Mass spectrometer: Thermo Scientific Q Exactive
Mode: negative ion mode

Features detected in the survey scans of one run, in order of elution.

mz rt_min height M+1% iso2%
190.016 3.76 4.8e4 - -
162.960 3.76 4.8e4 - -
147.093 3.76 4.6e4 - -
99.006 3.77 2.3e5 - -
143.071 3.77 2.0e5 - -
149.047 3.77 1.3e5 - -
100.946 3.77 8.0e4 - -
213.094 3.77 4.8e4 - -
130.065 3.77 4.7e4 - -
143.991 3.78 2.2e5 - -
109.041 3.78 1.2e5 - -
266.187 3.78 7.1e4 - -
226.075 3.78 6.5e4 - -
252.930 3.78 4.6e4 - -
119.077 3.79 1.8e5 - -
136.040 3.79 1.0e5 - -
183.984 3.79 6.0e4 - -
346.260 3.79 4.7e4 - -
186.958 3.79 4.7e4 - -
214.022 3.80 1.9e5 - -
239.129 3.80 1.0e5 - -
214.880 3.80 7.6e4 - -
207.945 3.80 5.8e4 - -
243.160 3.80 4.7e4 - -
212.090 3.81 4.4e5 - -
269.212 3.81 9.7e4 - -
105.955 3.81 6.5e4 - -
101.981 3.82 1.2e5 - -
160.935 3.83 8.5e4 - -
143.035 3.83 5.8e4 - -
231.943 3.84 1.2e5 - -
96.962 3.84 7.4e4 - -
145.971 3.84 5.1e4 - -
98.949 3.85 2.3e5 - -
106.025 3.85 7.9e4 - -
183.102 3.85 6.1e4 - -
230.047 3.86 1.5e5 - -
233.021 3.86 1.0e5 - -
87.003 3.86 8.3e4 - -
206.002 3.86 8.3e4 - -
161.065 3.86 8.1e4 - -
188.036 3.86 6.3e4 - -
159.939 3.86 6.2e4 - -
269.139 3.86 5.5e4 - -
199.097 3.86 5.5e4 - -
265.148 3.86 5.3e4 - -
271.228 3.86 4.6e4 - -
122.033 3.87 2.3e5 - -
148.970 3.87 9.2e4 - -
93.046 3.87 8.5e4 - -
140.025 3.87 4.8e4 - -
149.024 3.87 4.8e4 - -
128.072 3.88 3.1e5 - -
137.035 3.88 2.7e5 - -
131.071 3.88 2.6e5 - -
131.139 3.88 4.6e4 - -
131.084 3.89 2.9e5 - -
253.031 3.89 2.2e5 - -
253.144 3.89 9.6e4 - -
297.243 3.89 7.7e4 - -
139.015 3.89 6.8e4 - -
356.171 3.89 6.7e4 - -
215.092 3.89 6.5e4 - -
118.993 3.90 1.9e5 - -
322.069 3.90 1.6e5 - -
235.953 3.90 1.3e5 - -
213.013 3.90 1.1e5 - -
133.050 3.90 9.4e4 - -
223.057 3.90 8.0e4 - -
85.004 3.90 5.8e4 - -
278.000 3.90 5.3e4 - -
116.935 3.90 4.6e4 - -
215.103 3.91 4.1e5 - -
384.088 3.91 1.6e5 - -
278.099 3.91 1.4e5 - -
181.966 3.91 1.3e5 - -
275.032 3.91 7.8e4 - -
204.088 3.91 5.1e4 - -
227.129 3.91 4.7e4 - -
253.130 3.91 6.6e4 - -
139.051 3.91 6.4e4 - -
201.088 3.91 6.1e4 - -
244.130 3.91 5.4e4 - -
74.024 3.92 2.9e5 - -
362.106 3.92 2.4e5 - -
191.031 3.92 2.2e5 - -
181.029 3.92 8.9e4 - -
129.033 3.92 8.5e4 - -
474.095 3.92 7.9e4 - -
521.033 3.92 7.3e4 - -
215.067 3.92 7.1e4 - -
229.144 3.92 5.2e4 - -
207.026 3.92 5.0e4 - -
206.049 3.92 4.8e4 - -
181.014 3.94 2.7e5 - -
118.994 3.94 1.9e5 - -
286.141 3.94 1.1e5 - -
175.061 3.94 8.5e4 - -
100.040 3.94 5.9e4 - -
229.083 3.94 5.7e4 - -
274.112 3.94 5.5e4 - -
227.092 3.94 5.3e4 - -
250.068 3.94 4.1e5 - -
123.963 3.94 3.5e5 - -
185.022 3.94 2.9e5 - -
126.020 3.94 2.7e5 - -
485.086 3.94 2.0e5 - -
132.094 3.94 1.6e5 - -
499.051 3.94 1.6e5 - -
152.996 3.94 1.2e5 - -
177.040 3.94 9.8e4 - -
145.062 3.94 8.8e4 - -
159.077 3.94 7.0e4 - -
125.072 3.94 6.2e4 - -
299.092 3.94 5.6e4 - -
250.025 3.94 5.6e4 - -
133.014 3.94 5.1e4 - -
196.073 3.94 5.0e4 - -
223.064 3.94 4.6e4 - -
124.051 3.95 3.7e5 - -
350.109 3.95 2.9e5 - -
698.123 3.95 1.8e5 - -
191.020 3.95 1.3e5 - -
344.099 3.95 1.0e5 - -
687.132 3.95 9.6e4 - -
262.002 3.95 9.5e4 - -
261.028 3.95 8.0e4 - -
157.050 3.95 7.9e4 - -
182.046 3.95 7.2e4 - -
268.997 3.95 6.2e4 - -
230.114 3.95 5.5e4 - -
336.996 3.95 4.8e4 - -
175.025 3.96 4.3e5 10 -
361.075 3.96 3.1e5 - -
112.040 3.96 2.1e5 - -
676.099 3.96 2.1e5 - -
294.094 3.96 1.8e5 - -
149.045 3.96 8.5e4 - -
194.960 3.96 7.7e4 - -
342.083 3.96 7.5e4 - -
685.200 3.96 5.1e4 - -
104.035 3.96 4.5e4 - -
147.049 3.96 4.5e4 - -
287.034 3.97 1.0e5 - -
215.129 3.97 7.4e4 - -
259.119 3.97 6.7e4 - -
537.088 3.97 5.7e4 - -
145.014 3.97 4.7e4 - -
128.082 3.98 1.7e5 - -
173.082 3.98 1.7e5 - -
127.989 3.98 1.6e5 - -
338.042 3.98 6.2e4 - -
260.023 3.98 5.4e4 - -
105.955 3.98 5.3e4 - -
609.055 3.98 5.1e4 - -
168.981 3.99 1.6e5 - -
239.087 3.99 1.4e5 - -
135.030 4.00 3.8e5 - -
96.960 4.00 2.4e5 - -
305.045 4.00 2.1e5 - -
125.004 4.00 1.5e5 - -
221.066 4.00 1.4e5 - -
179.035 4.00 1.0e5 - -
187.061 4.00 8.0e4 - -
312.087 4.00 5.1e4 - -
215.056 4.00 5.1e4 - -
125.007 4.01 3.8e5 - -
527.134 4.01 1.9e5 24 -
436.969 4.01 1.2e5 - -
251.018 4.01 9.8e4 - -
142.996 4.01 8.0e4 - -
712.088 4.01 7.2e4 - -
201.077 4.01 7.2e4 - -
243.124 4.01 5.6e4 - -
699.126 4.01 5.0e4 - -
106.041 4.02 2.7e5 - -
201.113 4.02 1.3e5 - -
106.981 4.02 8.9e4 - -
463.062 4.02 8.6e4 - -
117.004 4.02 8.6e4 - -
200.986 4.02 5.0e4 - -
159.066 4.03 3.5e5 - -
325.184 4.03 1.3e5 - -
587.073 4.03 1.2e5 - -
96.977 4.03 7.1e4 - -
374.036 4.03 6.0e4 - -
154.965 4.04 2.7e5 - -
111.947 4.04 1.2e5 - -
484.040 4.04 1.0e5 - -
135.971 4.04 9.0e4 - -
95.980 4.04 8.9e4 - -
182.971 4.04 5.9e4 - -
123.963 4.05 3.1e5 - -
122.976 4.05 2.5e5 - -
124.991 4.05 1.5e5 - -
279.094 4.06 3.0e5 12 -
173.093 4.06 1.1e5 - -
341.113 4.06 5.2e4 - -
116.929 4.07 2.1e5 - -
194.906 4.07 8.6e4 - -
113.061 4.07 6.2e4 - -
96.009 4.07 4.7e4 - -
217.108 4.07 4.6e4 - -
282.084 4.08 2.6e5 - -
123.989 4.08 2.2e5 - -
173.057 4.08 1.3e5 - -
235.953 4.08 8.2e4 - -
76.970 4.08 6.4e4 - -
396.018 4.08 6.1e4 - -
105.960 4.08 5.3e4 - -
165.019 4.09 3.9e5 9 90
86.997 4.09 8.5e4 - -
182.989 4.09 7.1e4 - -
418.000 4.09 6.1e4 - -
183.963 4.09 5.5e4 - -
132.900 4.09 4.6e4 - -
123.963 4.10 2.6e5 - -
187.097 4.10 1.7e5 - -
156.005 4.10 7.6e4 - -
355.982 4.10 4.9e4 - -
199.170 4.11 3.6e5 - -
143.108 4.11 3.6e5 - -
164.058 4.11 1.9e5 - -
181.966 4.11 1.8e5 - -
311.169 4.11 1.6e5 - -
72.009 4.11 1.6e5 - -
135.895 4.11 1.4e5 - -
149.047 4.11 1.3e5 - -
226.075 4.11 6.9e4 - -
236.052 4.11 5.3e4 - -
346.260 4.11 5.1e4 - -
170.082 4.11 4.8e4 - -
230.016 4.11 4.6e4 - -
79.957 4.12 3.7e5 - -
124.052 4.12 2.7e5 - -
131.084 4.12 2.3e5 - -
173.045 4.12 7.4e4 - -
267.090 4.12 6.8e4 - -
99.045 4.12 6.2e4 - -
160.935 4.12 5.3e4 - -
119.077 4.13 1.6e5 - -
141.020 4.13 1.3e5 - -
185.154 4.14 1.0e5 - -
87.020 4.14 8.7e4 - -
402.359 4.14 7.1e4 - -
86.025 4.14 6.5e4 - -
205.160 4.15 2.7e5 - -
127.077 4.15 9.4e4 - -
491.115 4.15 5.8e4 - -
171.066 4.16 2.2e5 13 -
156.001 4.16 1.9e5 - -
149.047 4.16 1.3e5 - -
299.201 4.16 4.6e4 - -
161.913 4.16 4.5e4 - -
124.051 4.17 2.7e5 - -
389.291 4.18 8.8e4 - -
215.015 4.19 5.0e4 - -
136.991 4.19 4.6e4 - -
366.101 4.20 8.9e4 - -
116.026 4.20 4.8e4 - -
130.135 4.22 4.0e5 - -
247.166 4.22 9.8e4 - -
200.174 4.22 5.6e4 - -
87.045 4.23 2.6e5 - -
129.092 4.23 1.8e5 - -
156.998 4.23 1.2e5 - -
182.138 4.23 6.7e4 - -
138.971 4.23 5.5e4 - -
130.039 4.24 4.2e5 - -
165.040 4.24 2.0e5 - -
101.061 4.25 3.9e5 - -
171.139 4.25 2.9e5 - -
145.051 4.25 2.3e5 - -
241.217 4.25 1.3e5 - -
191.108 4.25 6.7e4 - -
102.056 4.26 2.1e5 - -
265.075 4.26 1.2e5 - -
250.145 4.27 2.1e5 - -
165.034 4.27 6.4e4 - -
96.962 4.27 5.5e4 - -
241.086 4.29 3.0e5 9 -
211.134 4.29 2.2e5 - -
130.040 4.30 3.0e5 - -
123.964 4.30 2.0e5 - -
118.994 4.30 1.5e5 - -
122.025 4.31 8.8e4 - -
430.390 4.32 1.2e5 33 -
242.159 4.32 5.8e4 - -
152.048 4.33 1.5e5 - -
269.248 4.33 1.1e5 - -
154.045 4.33 6.0e4 - -
81.046 4.35 4.8e4 - -
106.041 4.36 2.9e5 - -
213.186 4.36 8.8e4 - -
180.144 4.36 4.5e4 - -
115.007 4.37 2.2e5 - -
178.072 4.37 1.8e5 - -
96.962 4.37 5.6e4 - -
177.096 4.38 3.5e5 - -
119.077 4.38 1.7e5 - -
149.047 4.38 1.1e5 - -
119.050 4.38 6.3e4 - -
130.039 4.41 2.3e5 - -
85.974 4.41 6.2e4 - -
122.025 4.42 7.3e4 - -
115.077 4.43 3.6e5 - -
166.994 4.43 7.9e4 - -
233.154 4.44 2.4e5 - -
227.201 4.44 2.1e5 - -
152.035 4.44 1.3e5 - -
151.043 4.45 6.1e4 - -
130.040 4.45 1.5e5 - -
166.016 4.45 1.0e5 - -
122.025 4.45 8.2e4 - -
206.942 4.45 6.3e4 - -
123.056 4.45 5.5e4 - -
179.067 4.46 2.1e5 - -
241.156 4.47 4.1e5 - -
149.047 4.47 8.0e4 - -
278.161 4.50 1.0e5 - -
212.059 4.50 6.2e4 - -
297.145 4.51 1.9e5 - -
180.030 4.52 4.7e4 - -
136.863 4.53 5.4e4 - -
138.020 4.54 4.3e5 - -
122.025 4.55 8.5e4 - -
119.050 4.57 6.4e4 - -
163.040 4.58 8.8e4 - -
96.962 4.58 5.6e4 - -
122.025 4.64 7.7e4 - -
147.093 4.66 5.5e4 - -
157.006 4.66 4.8e4 - -
165.040 4.68 9.6e4 - -
122.025 4.70 7.9e4 - -
356.171 4.70 5.3e4 - -
106.025 4.72 5.2e4 - -
305.172 4.72 4.7e4 - -
210.999 4.73 1.2e5 - -
169.087 4.73 1.0e5 - -
248.973 4.73 8.1e4 - -
106.041 4.74 1.9e5 - -
96.962 4.77 5.3e4 - -
122.025 4.78 8.6e4 - -
108.046 4.82 1.1e5 - -
82.041 4.82 5.0e4 - -
183.004 4.83 2.3e5 - -
265.044 4.87 1.3e5 - -
122.025 4.88 8.5e4 - -
167.010 4.88 6.5e4 - -
210.981 4.88 4.8e4 - -
202.048 4.90 1.4e5 - -
327.063 4.90 1.2e5 - -
238.025 4.90 6.2e4 - -
417.322 4.90 5.1e4 - -
96.962 4.91 5.2e4 - -
273.000 4.92 5.9e4 - -
262.069 4.93 1.4e5 - -
355.982 4.93 1.1e5 - -
165.041 4.93 8.4e4 - -
122.025 4.94 8.0e4 - -
418.000 4.96 6.2e4 - -
116.031 4.97 1.7e5 - -
248.977 4.97 5.6e4 - -
122.025 4.98 8.4e4 - -
293.962 4.99 1.0e5 - -
176.983 4.99 4.7e4 - -
119.947 5.00 1.3e5 - -
148.970 5.00 6.6e4 - -
187.861 5.01 4.9e4 - -
140.964 5.02 8.1e4 - -
183.037 5.04 8.1e4 - -
222.015 5.05 1.6e5 - -
225.015 5.06 3.1e5 9 -
293.176 5.06 2.6e5 - -
235.181 5.06 9.4e4 - -
85.974 5.06 4.8e4 - -
213.015 5.07 6.2e4 - -
165.040 5.08 8.1e4 - -
172.958 5.09 9.7e4 - -
165.020 5.09 8.9e4 - -
281.054 5.10 9.5e4 - -
279.057 5.11 3.3e5 - -
106.041 5.11 1.7e5 - -
105.955 5.11 6.2e4 - -
101.981 5.12 1.1e5 - -
200.023 5.12 1.1e5 - -
155.874 5.12 8.5e4 - -
145.971 5.13 1.7e5 - -
120.041 5.13 1.5e5 - -
157.013 5.13 1.1e5 - -
178.083 5.13 6.0e4 - -
252.038 5.13 5.9e4 - -
254.035 5.13 4.7e4 - -
187.003 5.14 3.0e5 - -
144.975 5.14 1.3e5 - -
246.051 5.14 1.1e5 - -
297.153 5.14 6.1e4 - -
430.114 5.15 3.3e5 - -
341.076 5.15 3.2e5 - -
270.207 5.15 6.3e4 - -
